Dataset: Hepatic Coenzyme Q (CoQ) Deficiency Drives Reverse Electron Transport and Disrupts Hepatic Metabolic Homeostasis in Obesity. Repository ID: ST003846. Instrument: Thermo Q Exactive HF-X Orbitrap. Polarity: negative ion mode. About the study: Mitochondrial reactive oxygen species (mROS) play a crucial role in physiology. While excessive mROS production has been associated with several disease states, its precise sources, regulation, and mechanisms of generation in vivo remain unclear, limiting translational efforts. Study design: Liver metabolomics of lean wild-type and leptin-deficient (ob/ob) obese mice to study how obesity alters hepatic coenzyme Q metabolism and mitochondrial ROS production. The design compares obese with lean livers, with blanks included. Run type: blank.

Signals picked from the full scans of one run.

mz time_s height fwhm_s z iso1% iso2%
116.962 1095 5.8e3 13 - - -
96.985 1099 5.5e4 129 - - -
78.967 1099 5.4e4 89 - - -
276.943 1099 4.0e4 77 - - -
278.998 1099 1.6e4 62 - - -
298.925 1099 1.0e4 72 3 56 -
199.007 1099 8.7e3 123 - - -
238.958 1099 8.5e3 163 - - -
116.962 1099 8.0e3 11 - - -
335.902 1099 6.0e3 37 - - -
274.925 1099 5.4e3 22 - - -
181.917 1101 2.7e4 19 - - -
194.869 1101 1.9e4 49 - - -
336.899 1101 1.8e4 64 1 25 -
196.867 1101 1.3e4 50 - - -
137.908 1101 1.2e4 48 - - -
80.012 1101 1.2e4 73 - - -
226.841 1101 1.0e4 32 - - -
180.942 1101 1.0e4 13 - - -
101.007 1101 8.8e3 41 - - -
334.880 1101 8.6e3 114 - - -
180.034 1101 7.1e3 106 - - -
98.949 1101 6.5e3 53 - - -
391.909 1101 6.5e3 35 - - -
215.838 1101 6.1e3 52 - - -
268.131 1101 5.9e3 160 - - -
216.924 1102 1.6e4 68 - - -
185.868 1102 9.3e3 29 - - -
179.984 1102 5.5e3 9 - - -
292.767 1104 1.5e4 48 - - -
296.763 1104 1.2e4 52 - - -
83.033 1104 9.1e3 110 - - -
98.025 1104 5.5e3 22 - - -
164.978 1105 3.1e4 123 - - -
148.907 1105 2.2e4 7 - - -
398.873 1105 1.2e4 76 - - -
116.962 1105 8.4e3 15 - - -
187.867 1105 7.0e3 31 - - -
91.022 1105 6.0e3 45 - - -
166.016 1105 5.4e3 56 - - -
